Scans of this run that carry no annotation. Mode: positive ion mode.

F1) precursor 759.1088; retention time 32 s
121.0427 0.01; 121.0642 0.26; 122.0685 0.03; 138.0910 0.25; 139.0926 0.03; 147.1111 0.02; 190.9796 0.02; 210.9182 0.01; 211.1101 0.02; 243.0953 0.02; 245.9363 0.04; 246.9185 0.02; 248.9130 0.01; 267.9393 0.02; 270.1578 0.02; 287.9438 0.02; 288.9312 0.02; 291.9348 0.03; 309.9541 0.02; 313.9480 0.02; 329.9538 0.02; 331.9516 0.04; 415.9766 0.02; 455.9879 0.04; 475.9962 0.03; 477.9889 0.05; 510.8533 0.02; 540.0073 0.10; 558.0168 0.02; 578.0276 0.01; 621.9340 0.03; 622.0283 1.00; 622.2926 0.01; 622.3967 0.01; 623.0302 0.15; 624.0199 0.03

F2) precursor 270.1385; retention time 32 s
120.0811 0.02; 123.0558 0.01; 137.0458 0.01; 141.0655 0.10; 165.1023 0.07; 166.1060 0.01; 183.1129 0.07; 184.1194 0.01; 193.0983 0.03; 210.1246 0.07; 211.1074 1.00; 212.1113 0.11; 228.1331 0.02; 253.1317 0.03

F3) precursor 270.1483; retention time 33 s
120.0807 0.02; 141.0661 0.10; 165.1030 0.06; 170.0676 0.01; 182.1303 0.01; 183.1119 0.07; 193.0945 0.02; 210.1236 0.09; 211.1074 1.00; 212.1111 0.11; 229.1421 0.01; 253.1264 0.02

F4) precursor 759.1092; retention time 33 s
121.0646 0.32; 122.0687 0.06; 138.0912 0.48; 139.0963 0.05; 145.1395 0.01; 204.9675 0.02; 245.9343 0.02; 248.9775 0.02; 265.9432 0.01; 269.9329 0.01; 270.1534 0.03; 274.9305 0.02; 287.9442 0.02; 289.9454 0.01; 290.9330 0.01; 311.9395 0.02; 331.9561 0.02; 333.9498 0.01; 360.9749 0.01; 393.9596 0.01; 413.9700 0.02; 415.9670 0.01; 423.6819 0.01; 455.9809 0.01; 475.9981 0.03; 477.9854 0.02; 492.1036 0.01; 540.0068 0.05; 558.0238 0.02; 604.5648 0.01; 621.8543 0.01; 621.9559 0.03; 622.0269 1.00; 623.0302 0.08; 624.0369 0.03; 659.5128 0.01

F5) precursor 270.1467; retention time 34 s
98.0620 0.01; 120.0811 0.03; 123.0580 0.01; 141.0658 0.11; 142.0682 0.03; 148.0742 0.01; 165.1027 0.08; 170.0662 0.01; 182.1252 0.01; 183.1127 0.07; 184.1158 0.01; 192.1152 0.01; 193.0985 0.02; 210.1225 0.06; 211.0498 0.01; 211.1069 1.00; 212.1107 0.16; 213.1160 0.02; 253.1284 0.04

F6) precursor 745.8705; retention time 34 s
86.0967 0.17; 87.0991 0.02; 113.9846 0.03; 116.0711 0.02; 132.1009 1.00; 133.1022 0.09; 165.0541 0.02; 189.0936 0.02; 192.0589 0.02; 206.9655 0.02; 209.9875 0.02; 233.0564 0.10; 235.0612 0.02; 244.0939 0.02; 247.0739 0.02; 250.9095 0.02; 269.0259 0.03; 292.0634 0.02; 305.0351 0.03; 314.9605 0.02; 318.9559 0.04; 360.8917 0.03; 360.9680 0.20; 370.8698 0.02; 467.0321 0.02; 485.1513 0.03; 511.1787 0.02; 601.1823 0.02; 607.5770 0.02; 623.0617 0.02; 626.7568 0.02; 632.7956 0.03; 636.7645 0.03; 668.0228 0.02; 713.7107 0.02; 745.8701 0.03

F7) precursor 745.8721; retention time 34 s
83.0526 0.02; 86.0958 0.31; 114.0892 0.02; 121.0681 0.01; 132.0620 0.02; 132.1016 1.00; 133.1050 0.05; 187.0478 0.01; 215.0368 0.01; 233.0583 0.05; 234.0634 0.01; 243.0542 0.01; 314.9571 0.02; 315.9644 0.02; 318.9565 0.02; 332.1372 0.01; 340.1201 0.02; 354.9283 0.02; 360.9693 0.18; 361.9699 0.04; 362.9719 0.01; 395.4013 0.01; 465.1266 0.02; 486.8558 0.01; 487.8872 0.02; 488.1088 0.01; 537.5963 0.01; 564.1608 0.01; 602.0257 0.01; 614.7670 0.04; 623.0286 0.02; 632.7886 0.02; 670.7380 0.01; 698.7388 0.02; 716.7717 0.02; 745.8704 0.05

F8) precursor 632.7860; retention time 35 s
148.0467 0.01; 148.0609 0.01; 150.0153 0.01; 174.0379 0.03; 176.0319 0.01; 187.0481 0.02; 189.0681 0.02; 192.0547 0.06; 193.0512 0.01; 205.1144 0.01; 219.0392 0.04; 233.0562 0.45; 234.0551 0.06; 272.9560 0.02; 318.9576 0.07; 319.9457 0.01; 327.9240 0.01; 340.9464 0.02; 342.9483 0.02; 357.1403 0.01; 358.9505 0.02; 360.9684 1.00; 361.9721 0.15; 487.8718 0.07; 488.8675 0.01; 614.7793 0.10; 615.7851 0.02; 632.7939 0.04

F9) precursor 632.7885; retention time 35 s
148.0388 0.01; 174.0471 0.01; 187.0570 0.01; 188.0549 0.02; 189.0708 0.03; 192.0533 0.11; 193.0585 0.01; 205.0599 0.01; 219.0392 0.02; 233.0559 0.43; 234.0586 0.05; 314.9645 0.03; 318.9566 0.05; 360.9673 1.00; 361.9683 0.16; 362.9684 0.01; 487.8750 0.06; 488.8790 0.01; 614.7791 0.11; 615.7861 0.01; 632.7845 0.07

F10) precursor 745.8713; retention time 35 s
86.0961 0.35; 114.0880 0.02; 121.0648 0.02; 132.1013 1.00; 133.0785 0.02; 133.1042 0.11; 150.1133 0.01; 192.0530 0.02; 200.0605 0.02; 233.0585 0.12; 234.0563 0.02; 269.0393 0.02; 270.9459 0.01; 272.9488 0.01; 314.9586 0.06; 318.9601 0.03; 360.9026 0.01; 360.9684 0.13; 361.9702 0.03; 448.9333 0.02; 487.8698 0.03; 534.8596 0.02; 611.8123 0.02; 614.7758 0.06; 622.0372 0.02; 626.7341 0.02; 626.8271 0.02; 632.7769 0.05; 636.7580 0.02; 641.7429 0.01; 655.7676 0.02; 670.7318 0.02; 712.2892 0.01; 716.7864 0.02; 717.5292 0.02; 745.8818 0.10

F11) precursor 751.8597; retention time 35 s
91.0499 0.03; 103.0554 0.02; 121.0644 1.00; 122.0692 0.11; 129.0532 0.08; 132.1025 0.04; 138.0915 0.92; 139.0934 0.18; 160.0649 0.03; 162.0710 0.03; 163.0484 0.03; 204.0560 0.02; 214.0267 0.05; 246.9194 0.03; 253.1317 0.03; 287.9426 0.03; 314.9674 0.05; 352.9757 0.03; 361.9859 0.03; 370.8951 0.03; 376.0204 0.03; 415.9692 0.03; 455.9868 0.05; 509.1779 0.03; 531.8991 0.04; 541.7798 0.03; 579.5268 0.04; 585.8058 0.03; 587.8052 0.03; 621.9727 0.05; 622.0272 0.49; 622.1655 0.03; 623.0315 0.05; 633.7455 0.09; 715.3222 0.03; 751.8562 0.08

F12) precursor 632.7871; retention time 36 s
148.0426 0.02; 148.0623 0.01; 187.0485 0.03; 189.0658 0.02; 192.0536 0.07; 193.0553 0.01; 215.0423 0.01; 219.0399 0.02; 233.0566 0.52; 234.0583 0.07; 314.9582 0.01; 318.9584 0.04; 319.9517 0.02; 342.9592 0.02; 360.9671 1.00; 361.9733 0.12; 362.9744 0.02; 487.8706 0.05; 614.7784 0.08; 632.7879 0.05

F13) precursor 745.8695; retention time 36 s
86.0964 0.30; 87.0958 0.02; 116.0620 0.02; 121.0638 0.03; 132.0559 0.01; 132.1012 1.00; 133.1032 0.07; 186.0792 0.02; 188.0571 0.01; 189.0687 0.02; 195.9606 0.02; 233.0543 0.04; 265.0743 0.01; 290.1220 0.02; 314.9621 0.09; 318.9580 0.02; 360.9670 0.17; 361.9654 0.06; 364.2996 0.02; 439.8405 0.01; 468.1284 0.02; 471.1071 0.02; 503.2229 0.02; 508.1630 0.02; 534.8546 0.01; 541.1412 0.01; 558.8864 0.02; 595.8037 0.01; 614.7783 0.03; 632.7788 0.04; 636.7678 0.03; 644.7470 0.03; 674.7601 0.02; 716.7471 0.02; 730.7554 0.02; 745.8721 0.07

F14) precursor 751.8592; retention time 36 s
121.0644 1.00; 122.0711 0.10; 129.0504 0.03; 132.1038 0.13; 138.0913 0.64; 139.0943 0.09; 143.0834 0.03; 187.0524 0.03; 189.0709 0.03; 203.0988 0.03; 207.9816 0.02; 226.0287 0.04; 245.1569 0.03; 248.9802 0.03; 265.0913 0.02; 266.0663 0.03; 272.1756 0.02; 275.0916 0.03; 285.9353 0.03; 314.9429 0.03; 331.9591 0.03; 342.9498 0.02; 346.8946 0.02; 360.9685 0.03; 385.1853 0.03; 393.9755 0.03; 434.1508 0.04; 436.9216 0.02; 482.2592 0.03; 510.8712 0.03; 585.1443 0.03; 622.0284 0.19; 630.3085 0.04; 633.7578 0.09; 636.7608 0.03; 751.8695 0.06

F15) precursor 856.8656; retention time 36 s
86.0615 0.03; 147.9830 0.03; 160.0645 0.02; 190.1059 0.02; 197.0665 0.03; 197.0912 0.12; 207.0379 0.02; 225.0560 0.04; 225.0869 0.74; 226.0873 0.12; 233.0546 0.23; 233.1154 0.03; 234.0639 0.05; 235.0625 0.02; 242.2998 0.02; 243.0955 1.00; 243.9715 0.02; 244.0992 0.16; 245.0775 0.08; 245.1454 0.03; 260.0789 0.03; 318.9543 0.06; 360.9692 0.31; 361.9739 0.06; 387.8950 0.02; 432.9058 0.02; 487.8749 0.03; 543.0590 0.02; 614.7791 0.03; 615.7653 0.03; 616.9138 0.02; 626.7556 0.03; 632.7844 0.04; 644.9180 0.03; 648.8214 0.02; 734.9230 0.02

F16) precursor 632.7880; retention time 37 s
148.0392 0.02; 187.0500 0.01; 188.0573 0.01; 189.0617 0.01; 192.0524 0.05; 219.0418 0.03; 233.0553 0.36; 234.0574 0.05; 235.0627 0.01; 300.9453 0.01; 314.9651 0.02; 317.9497 0.01; 318.9593 0.03; 342.9540 0.01; 360.9673 1.00; 361.9698 0.14; 362.9755 0.02; 487.8727 0.11; 488.8792 0.02; 614.7762 0.14; 615.7726 0.01; 632.7867 0.11

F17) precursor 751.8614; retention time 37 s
84.0432 0.03; 105.0672 0.03; 119.0595 0.02; 121.0644 0.79; 122.0668 0.10; 129.0411 0.02; 132.0983 0.02; 138.0484 0.02; 138.0907 1.00; 139.0910 0.04; 188.0533 0.02; 192.0498 0.02; 196.0326 0.04; 233.0529 0.03; 261.9976 0.02; 265.0735 0.03; 266.0792 0.02; 314.9665 0.07; 340.9292 0.02; 360.9729 0.05; 374.0390 0.03; 442.9970 0.02; 507.1865 0.02; 509.1328 0.02; 510.8554 0.03; 609.7341 0.02; 622.0327 0.15; 623.0272 0.02; 626.7622 0.02; 633.7490 0.12; 634.2552 0.05; 638.8174 0.02; 645.7517 0.02; 696.7429 0.02; 730.7642 0.03; 751.8564 0.11

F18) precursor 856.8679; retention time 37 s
86.0565 0.03; 132.0827 0.03; 177.9188 0.02; 192.0542 0.05; 194.0846 0.02; 197.0942 0.15; 197.2212 0.02; 198.0938 0.04; 200.1164 0.02; 219.0357 0.03; 225.0862 1.00; 226.0903 0.16; 229.1154 0.04; 233.0549 0.24; 233.1085 0.04; 236.9951 0.03; 239.1171 0.02; 242.1084 0.02; 242.1793 0.02; 243.0966 0.98; 244.1059 0.13; 245.0851 0.02; 314.9661 0.03; 329.9681 0.03; 360.9666 0.28; 361.9688 0.03; 385.1247 0.02; 487.8394 0.02; 487.8772 0.02; 567.3607 0.02; 614.1417 0.02; 614.7862 0.05; 632.7091 0.02; 632.7865 0.04; 636.8091 0.02; 659.9754 0.02

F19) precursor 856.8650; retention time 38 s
86.0598 0.02; 147.0312 0.01; 187.0535 0.01; 187.1068 0.01; 192.0526 0.02; 197.0925 0.13; 198.0948 0.02; 225.0866 0.60; 226.0902 0.09; 227.1434 0.01; 233.0556 0.13; 234.0555 0.01; 234.9243 0.02; 242.0583 0.02; 243.0965 1.00; 244.1041 0.14; 245.0800 0.01; 245.1017 0.02; 245.1529 0.03; 246.1370 0.01; 313.9486 0.01; 356.9656 0.01; 357.1731 0.01; 360.9665 0.24; 361.0247 0.01; 361.9704 0.07; 366.9710 0.01; 468.8501 0.01; 487.8742 0.02; 549.4589 0.02; 585.8106 0.02; 614.7827 0.04; 632.7857 0.07; 633.5885 0.03; 636.7576 0.02; 717.3193 0.02

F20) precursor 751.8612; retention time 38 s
93.0729 0.04; 121.0638 0.98; 122.0747 0.07; 129.0502 0.05; 132.0996 0.03; 133.1029 0.03; 138.0911 1.00; 139.0933 0.07; 140.0622 0.04; 165.0202 0.03; 189.0657 0.08; 192.0522 0.03; 226.0008 0.03; 233.0588 0.07; 286.9653 0.05; 297.9448 0.03; 298.0873 0.03; 314.9631 0.13; 317.9420 0.03; 322.1518 0.04; 336.9510 0.04; 358.9474 0.04; 360.9683 0.15; 405.9012 0.04; 415.8914 0.03; 434.9116 0.03; 454.9528 0.04; 477.9797 0.03; 506.0161 0.04; 523.1376 0.04; 541.7934 0.03; 622.0302 0.09; 633.7534 0.11; 639.2491 0.05; 644.7581 0.03; 647.7830 0.04

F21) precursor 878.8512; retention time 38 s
126.0126 0.03; 139.0408 0.04; 145.0999 0.02; 189.0658 0.04; 193.0976 0.03; 211.1082 0.03; 233.0592 0.05; 244.1002 0.03; 246.1270 0.03; 261.0891 0.11; 269.0883 0.03; 270.1563 0.08; 314.9663 0.03; 317.9501 0.04; 318.9464 0.03; 340.9406 0.04; 359.9256 0.03; 360.9678 0.06; 385.9358 0.03; 412.9646 0.03; 413.9761 0.05; 480.7877 0.03; 482.8215 0.03; 486.8651 0.03; 531.8704 0.04; 531.9083 0.06; 541.8844 0.05; 558.8741 0.03; 605.7781 0.03; 633.7155 0.03; 634.7585 0.03; 636.7590 1.00; 636.8360 0.04; 637.7628 0.20; 678.6604 0.03; 775.7897 0.02

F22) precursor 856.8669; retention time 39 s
86.0597 0.02; 126.0141 0.01; 169.1042 0.01; 192.0513 0.04; 197.0117 0.01; 197.0291 0.01; 197.0923 0.11; 198.0998 0.02; 219.0315 0.02; 225.0864 0.60; 226.0907 0.05; 233.0541 0.17; 233.1071 0.01; 234.0565 0.03; 242.1056 0.02; 243.0240 0.01; 243.0962 1.00; 244.0998 0.15; 245.0686 0.06; 245.1059 0.03; 245.1539 0.02; 246.0566 0.01; 360.9695 0.22; 361.9721 0.03; 487.8752 0.03; 488.2390 0.01; 614.7757 0.05; 615.7714 0.01; 632.7883 0.09; 636.7529 0.03; 727.7894 0.01; 770.8010 0.01; 799.8662 0.01

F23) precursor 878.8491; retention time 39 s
166.8653 0.02; 197.0942 0.03; 211.1098 0.02; 227.0194 0.03; 233.0491 0.02; 249.0398 0.02; 261.0862 0.03; 264.1282 0.02; 264.1561 0.02; 270.1442 0.02; 314.9551 0.04; 331.9395 0.02; 336.9488 0.02; 339.9938 0.02; 360.9663 0.05; 372.6762 0.02; 382.9517 0.02; 401.8869 0.02; 413.9737 0.02; 456.7528 0.03; 531.9206 0.02; 568.0212 0.02; 572.4587 0.02; 622.0287 0.04; 626.7393 0.02; 631.8152 0.03; 633.7699 0.11; 634.2531 0.02; 636.7588 1.00; 636.8493 0.02; 637.7610 0.18; 638.7861 0.02; 673.8371 0.02; 686.7796 0.02; 791.8187 0.05; 791.8708 0.02

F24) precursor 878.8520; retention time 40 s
120.0141 0.02; 137.0462 0.03; 187.0508 0.03; 189.0773 0.02; 190.0178 0.03; 197.0888 0.06; 211.1082 0.07; 225.0743 0.02; 243.1057 0.04; 249.0427 0.03; 252.1226 0.02; 261.0892 0.07; 263.1396 0.03; 264.1546 0.03; 270.1021 0.03; 311.9161 0.02; 317.9479 0.03; 393.9873 0.02; 396.9219 0.02; 422.8179 0.02; 442.8785 0.03; 469.1212 0.04; 489.9946 0.02; 490.9799 0.03; 520.9017 0.02; 541.8768 0.03; 558.9110 0.04; 603.8398 0.02; 627.7568 0.03; 633.7546 0.12; 634.2539 0.02; 636.7571 1.00; 637.7506 0.06; 654.7287 0.02; 677.7952 0.03; 833.2999 0.02

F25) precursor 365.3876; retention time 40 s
96.0782 0.03; 127.0583 0.03; 128.0271 0.04; 146.0488 0.03; 166.8666 0.31; 184.8758 0.04; 187.0509 0.07; 188.8888 0.03; 188.9152 0.05; 188.9796 0.04; 189.0642 0.06; 202.9764 0.04; 206.9118 0.03; 214.0799 0.04; 216.9666 0.03; 220.8932 0.03; 236.8649 0.03; 237.0922 0.03; 237.1291 0.03; 240.0212 0.03; 251.9161 0.03; 272.9561 0.03; 287.9910 0.04; 289.9339 0.04; 299.0526 0.03; 313.9617 0.03; 314.9612 0.03; 322.8795 0.04; 326.8612 0.03; 344.8770 0.57; 345.3345 0.04; 345.3893 0.05; 353.8820 1.00; 355.3828 0.03; 362.8213 0.03; 362.8800 0.05

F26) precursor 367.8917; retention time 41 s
133.0607 0.03; 166.8658 0.34; 186.0071 0.04; 191.9763 0.04; 199.9617 0.04; 203.9715 0.03; 205.9676 0.04; 206.9788 0.03; 213.9826 0.04; 216.9592 0.06; 221.0272 0.04; 225.9695 0.08; 234.9776 0.05; 235.9832 0.05; 238.1417 0.03; 271.9122 0.04; 272.9510 0.13; 276.9273 0.04; 281.0421 0.05; 296.8560 0.04; 299.0499 0.07; 300.0633 0.10; 311.9122 0.05; 314.9561 0.07; 317.0653 0.06; 326.8662 0.04; 332.8804 0.08; 340.9420 0.04; 344.8756 0.38; 345.3767 0.05; 347.9274 0.04; 353.8809 1.00; 354.8788 0.04; 356.8864 0.04; 358.9468 0.08; 359.9443 0.04

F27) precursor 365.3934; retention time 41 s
89.0572 0.11; 136.1211 0.10; 147.0338 0.09; 157.9940 0.07; 158.0406 0.12; 166.8654 0.62; 187.0437 0.12; 189.0600 0.17; 195.9810 0.12; 196.9612 0.08; 207.9507 0.08; 217.9754 0.09; 235.9877 0.10; 236.9827 0.11; 244.9563 0.07; 256.9511 0.09; 257.0407 0.10; 265.0758 0.12; 271.9171 0.12; 272.9489 0.08; 273.9580 0.10; 276.9221 0.10; 280.9262 0.15; 313.9602 0.09; 314.9637 0.18; 317.0646 0.10; 335.8702 0.21; 335.9213 0.09; 340.9438 0.18; 344.8751 1.00; 344.9521 0.08; 353.8806 0.86; 354.3812 0.17; 356.3604 0.11; 363.3814 0.15; 365.3905 0.13

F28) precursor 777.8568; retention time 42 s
167.0648 0.07; 231.0684 0.06; 264.0650 0.06; 269.9432 0.06; 277.0482 0.08; 313.8886 0.06; 313.9319 0.35; 314.9098 0.06; 314.9612 0.07; 330.8166 0.09; 331.9413 0.33; 386.9810 0.60; 387.9870 0.15; 397.8293 0.09; 403.9915 0.08; 404.9966 0.06; 413.9781 0.16; 414.0088 0.09; 422.8017 0.05; 430.9769 0.13; 438.8466 0.09; 440.8346 0.06; 486.0489 0.07; 496.8478 0.10; 523.8763 0.07; 531.8898 0.22; 541.8762 0.46; 542.8985 0.11; 544.8685 0.05; 558.8447 0.09; 558.8894 1.00; 559.8911 0.18; 564.4581 0.06; 686.7971 0.40; 759.8516 0.11; 777.8674 0.31

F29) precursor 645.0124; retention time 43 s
130.0516 0.05; 146.0473 0.05; 187.0510 0.05; 192.0558 0.16; 205.0602 0.04; 222.1223 0.04; 233.0538 0.23; 234.0529 0.04; 235.0789 0.04; 246.0025 0.07; 318.9556 0.10; 321.0205 0.05; 342.9700 0.05; 359.9587 0.04; 360.9672 1.00; 361.9750 0.08; 388.8985 0.07; 399.3853 0.04; 404.8550 0.03; 434.8961 0.06; 451.3785 0.04; 487.8658 0.15; 498.1524 0.06; 537.8916 0.04; 538.4171 0.04; 576.9808 0.04; 578.2481 0.06; 578.2932 0.04; 578.8083 0.06; 596.6011 0.04; 596.7460 0.05; 602.9410 0.05; 614.7733 0.05; 632.7894 0.26; 642.2444 0.04; 645.0103 0.48

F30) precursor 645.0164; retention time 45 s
148.0420 0.03; 152.9447 0.03; 182.8388 0.06; 187.0524 0.06; 192.0482 0.05; 219.0356 0.04; 230.1352 0.03; 233.0590 0.25; 234.0587 0.11; 249.9359 0.04; 273.7254 0.04; 301.9467 0.04; 317.9460 0.04; 318.9547 0.05; 334.9937 0.06; 341.9345 0.04; 360.9674 1.00; 361.0627 0.04; 361.8736 0.06; 361.9608 0.18; 424.9053 0.03; 472.8838 0.05; 483.8379 0.04; 485.9356 0.03; 487.8720 0.15; 514.8116 0.05; 550.8619 0.04; 554.9559 0.06; 562.5733 0.05; 582.0112 0.06; 596.7654 0.07; 603.0233 0.04; 612.4205 0.05; 614.7279 0.04; 632.7827 0.14; 645.0149 0.61

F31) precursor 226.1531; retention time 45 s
79.0524 0.07; 125.0685 0.16; 127.0893 0.07; 154.0725 0.11; 163.9368 0.05; 182.0679 0.06; 204.9638 0.05; 209.1287 0.92; 226.1553 1.00

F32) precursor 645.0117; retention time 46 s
145.0418 0.06; 148.0361 0.12; 169.0893 0.05; 191.0618 0.06; 219.0493 0.10; 233.0579 0.48; 263.0078 0.04; 291.1856 0.07; 299.0559 0.05; 318.9457 0.05; 360.8164 0.07; 360.9242 0.04; 360.9657 1.00; 361.9724 0.11; 387.8861 0.04; 432.8987 0.05; 454.4084 0.06; 487.8713 0.12; 488.8844 0.06; 559.7903 0.05; 578.7800 0.05; 579.2849 0.05; 614.6974 0.05; 614.7618 0.07; 632.7827 0.12; 640.5226 0.05; 643.2390 0.04; 645.0097 0.59

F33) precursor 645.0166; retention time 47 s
180.0424 0.04; 188.0588 0.06; 189.0587 0.05; 233.0539 0.24; 252.0665 0.05; 271.1419 0.04; 283.0574 0.04; 314.9604 0.04; 318.9711 0.05; 325.9607 0.04; 342.9513 0.03; 360.9659 0.65; 361.9172 0.03; 362.9782 0.03; 374.9295 0.04; 380.4164 0.07; 469.8228 0.04; 486.8781 0.07; 487.8620 0.11; 511.6846 0.04; 516.4183 0.06; 532.7924 0.05; 546.8424 0.04; 560.8003 0.07; 578.2801 0.09; 596.3731 0.04; 596.6802 0.05; 614.7820 0.12; 625.6990 0.06; 632.4221 0.03; 632.7908 0.22; 632.8702 0.06; 634.0385 0.04; 645.0128 1.00

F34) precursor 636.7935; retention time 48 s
148.0377 0.08; 159.0583 0.07; 187.0523 0.26; 188.0611 0.08; 189.0685 0.13; 209.0275 0.06; 233.0556 0.34; 234.0609 0.63; 235.0585 0.15; 239.0408 0.07; 240.9835 0.06; 244.1163 0.14; 279.0275 0.06; 314.9606 0.51; 315.9509 0.11; 318.9555 0.26; 319.9626 0.20; 334.9287 0.07; 342.9572 0.15; 358.9506 0.09; 360.9684 0.64; 361.9723 1.00; 362.7058 0.08; 362.9783 0.23; 444.8566 0.08; 468.8490 0.07; 480.8239 0.20; 486.8638 0.15; 488.8818 0.09; 622.0403 0.19; 633.6682 0.07; 633.7573 0.49; 634.2500 0.13; 634.3030 0.10; 634.7492 0.12; 635.1617 0.07

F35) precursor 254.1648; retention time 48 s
98.0587 0.04; 107.0784 0.05; 122.9029 0.07; 125.0722 0.05; 128.0248 0.05; 151.0949 0.06; 157.0159 0.05; 164.1046 0.05; 166.1314 0.05; 167.1158 0.06; 194.1292 0.19; 195.1129 0.71; 196.1074 0.04; 234.9531 0.04; 236.9414 0.05; 254.1626 1.00

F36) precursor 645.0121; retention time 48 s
187.0509 0.10; 189.0669 0.11; 191.0604 0.08; 192.0466 0.07; 205.0582 0.06; 218.0264 0.08; 233.0547 0.47; 235.0592 0.05; 258.9907 0.04; 282.9821 0.04; 314.9573 0.05; 318.9635 0.06; 340.9344 0.04; 341.9413 0.05; 343.9524 0.05; 345.9435 0.05; 360.9641 1.00; 378.9509 0.06; 398.9433 0.07; 487.8658 0.07; 488.8798 0.05; 489.8596 0.06; 497.3421 0.06; 517.7889 0.05; 545.0828 0.06; 547.8049 0.06; 560.8137 0.08; 562.8248 0.05; 578.7807 0.05; 586.7938 0.05; 590.8286 0.05; 607.7797 0.06; 614.7628 0.05; 632.7712 0.15; 634.0060 0.04; 645.0129 0.62

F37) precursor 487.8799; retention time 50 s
189.0599 0.07; 189.0862 0.17; 233.0457 0.06; 235.0692 1.00; 236.0665 0.11; 270.0544 0.05; 314.9551 0.06; 323.8229 0.12; 344.3877 0.08; 351.1422 0.09; 383.8734 0.12; 392.9789 0.10; 416.9075 0.05; 428.9263 0.10; 477.1308 0.05

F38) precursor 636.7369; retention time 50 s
148.0432 0.22; 149.0614 0.09; 164.0332 0.09; 174.0438 0.09; 188.0587 0.16; 192.0498 0.30; 193.0566 0.20; 194.0612 0.10; 203.0892 0.09; 207.0211 0.09; 219.0359 0.15; 233.0531 0.71; 234.0597 0.88; 287.0494 0.09; 314.9614 0.85; 317.9564 0.12; 340.9422 0.10; 360.9615 0.38; 361.9698 0.91; 362.9705 0.51; 382.9531 0.16; 393.9398 0.10; 467.8544 0.11; 486.8657 0.15; 487.8697 0.13; 488.8732 0.27; 489.8812 0.09; 509.8525 0.10; 512.7368 0.09; 538.8806 0.09; 547.8801 0.15; 616.7887 0.19; 633.7571 1.00; 634.2380 0.16; 634.7382 0.12; 635.2352 0.09

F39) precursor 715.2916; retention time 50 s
92.9501 0.08; 189.0637 0.19; 226.1617 0.09; 233.0532 0.22; 234.0580 0.08; 259.9859 0.07; 273.9412 0.08; 281.0395 0.13; 286.9750 0.08; 312.9175 0.07; 314.9615 1.00; 348.9360 0.06; 360.9659 0.31; 361.9753 0.23; 364.9091 0.07; 390.8906 0.08; 397.9258 0.06; 434.9178 0.07; 482.8355 0.07; 487.8867 0.08; 516.9665 0.06; 518.8577 0.09; 559.8008 0.18; 561.8005 0.08; 586.7918 0.07; 587.7992 0.18; 588.7883 0.12; 608.7450 0.08; 614.8043 0.10; 626.7462 0.10; 632.7200 0.06; 632.7794 0.07; 633.7468 0.10; 670.7434 0.06; 698.7064 0.08; 715.2934 0.57

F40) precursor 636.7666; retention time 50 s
119.0359 0.02; 146.0215 0.02; 148.0397 0.04; 148.0636 0.04; 189.0670 0.05; 191.0739 0.02; 192.0493 0.02; 205.0599 0.02; 211.0506 0.03; 228.0707 0.02; 233.0542 0.21; 234.0618 0.13; 235.0633 0.06; 274.9688 0.03; 300.9577 0.02; 314.9594 0.07; 318.9554 0.05; 319.9575 0.03; 322.0800 0.02; 340.9407 0.02; 344.9325 0.02; 358.9446 0.03; 360.9662 0.11; 361.9730 0.25; 362.9818 0.04; 403.8572 0.03; 449.9748 0.02; 465.8430 0.02; 489.8759 0.02; 602.9348 0.02; 615.7722 0.04; 626.7647 0.02; 633.6902 0.03; 633.7545 0.14; 634.7839 0.03; 636.7590 1.00

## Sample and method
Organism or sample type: Homo sapiens
Instrument: maXis
Study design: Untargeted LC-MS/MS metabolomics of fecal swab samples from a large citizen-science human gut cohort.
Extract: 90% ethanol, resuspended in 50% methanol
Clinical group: unhealthy (not otherwise specified)
Material: feces
Project: AmericanGut3K dataset
Repository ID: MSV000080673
